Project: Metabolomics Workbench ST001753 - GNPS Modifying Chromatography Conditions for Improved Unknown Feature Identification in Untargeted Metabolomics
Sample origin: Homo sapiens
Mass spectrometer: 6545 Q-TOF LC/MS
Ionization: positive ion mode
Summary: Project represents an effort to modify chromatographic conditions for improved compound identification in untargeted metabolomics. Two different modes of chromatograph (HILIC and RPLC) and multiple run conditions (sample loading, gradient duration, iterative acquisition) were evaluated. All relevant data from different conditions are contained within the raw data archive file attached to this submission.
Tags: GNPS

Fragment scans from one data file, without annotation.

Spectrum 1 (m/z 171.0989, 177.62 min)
```text
96.9389 / 100
79.9513 / 61
93.9666 / 46
95.9534 / 34
57.9331 / 28
97.9380 / 28
98.9593 / 21
43.0179 / 20
126.8746 / 16
96.9657 / 6
```

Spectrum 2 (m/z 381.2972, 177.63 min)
```text
381.2998 / 100
62.9816 / 37
312.9217 / 30
349.0893 / 28
79.0536 / 22
245.8046 / 22
361.1558 / 21
146.9083 / 20
158.9619 / 19
349.1320 / 17
```

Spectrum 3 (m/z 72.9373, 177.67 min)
```text
72.9367 / 100
55.9345 / 83
45.0339 / 78
44.0501 / 59
41.0391 / 32
57.0338 / 30
55.0545 / 29
43.0306 / 17
56.0486 / 13
70.0630 / 8
```

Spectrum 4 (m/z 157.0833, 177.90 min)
```text
51.9402 / 100
83.9281 / 96
130.0634 / 76
52.9471 / 59
96.9353 / 57
126.9568 / 37
97.0961 / 26
97.0816 / 24
94.9452 / 23
41.0373 / 19
```

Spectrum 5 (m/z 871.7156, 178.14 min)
```text
871.7118 / 100
362.9351 / 3
804.5413 / 2
490.8954 / 2
226.9481 / 2
589.4467 / 2
739.0659 / 1
803.5551 / 1
780.5591 / 1
803.9516 / 1
```

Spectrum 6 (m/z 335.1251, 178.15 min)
```text
335.1246 / 100
202.8137 / 31
307.2320 / 25
85.0986 / 16
136.9777 / 14
294.2713 / 13
64.9755 / 11
149.0659 / 10
303.2220 / 8
303.0822 / 7
```

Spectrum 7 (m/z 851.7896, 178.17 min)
```text
578.5206 / 100
552.5066 / 51
577.5174 / 40
851.7857 / 31
551.5026 / 21
579.5195 / 7
89.0583 / 5
553.5023 / 5
822.3981 / 5
57.0691 / 4
```

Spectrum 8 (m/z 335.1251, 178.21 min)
```text
335.1239 / 100
90.9741 / 76
67.0525 / 54
173.0487 / 42
119.0443 / 21
131.0853 / 18
145.0981 / 12
256.8671 / 12
219.0459 / 8
303.2264 / 6
```

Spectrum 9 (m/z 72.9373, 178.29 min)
```text
72.9370 / 100
45.0341 / 65
55.9344 / 59
41.0371 / 13
43.0380 / 6
44.0478 / 5
43.0167 / 4
42.0326 / 3
56.8637 / 3
46.7575 / 3
```

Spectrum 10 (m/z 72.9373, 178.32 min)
```text
72.9376 / 100
55.9345 / 89
45.0331 / 34
43.0187 / 22
44.0503 / 18
41.0385 / 15
55.0533 / 6
```

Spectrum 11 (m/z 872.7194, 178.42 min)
```text
872.7166 / 100
226.9495 / 3
804.4984 / 3
125.0952 / 2
296.0102 / 2
855.7350 / 1
805.5621 / 1
668.7710 / 1
441.2849 / 1
639.8436 / 1
```

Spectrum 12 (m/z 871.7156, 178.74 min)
```text
871.7150 / 100
187.0894 / 1
442.3054 / 1
589.4431 / 1
804.5562 / 1
818.6027 / 1
788.9200 / 1
599.8679 / 1
269.1319 / 1
226.9456 / 1
```
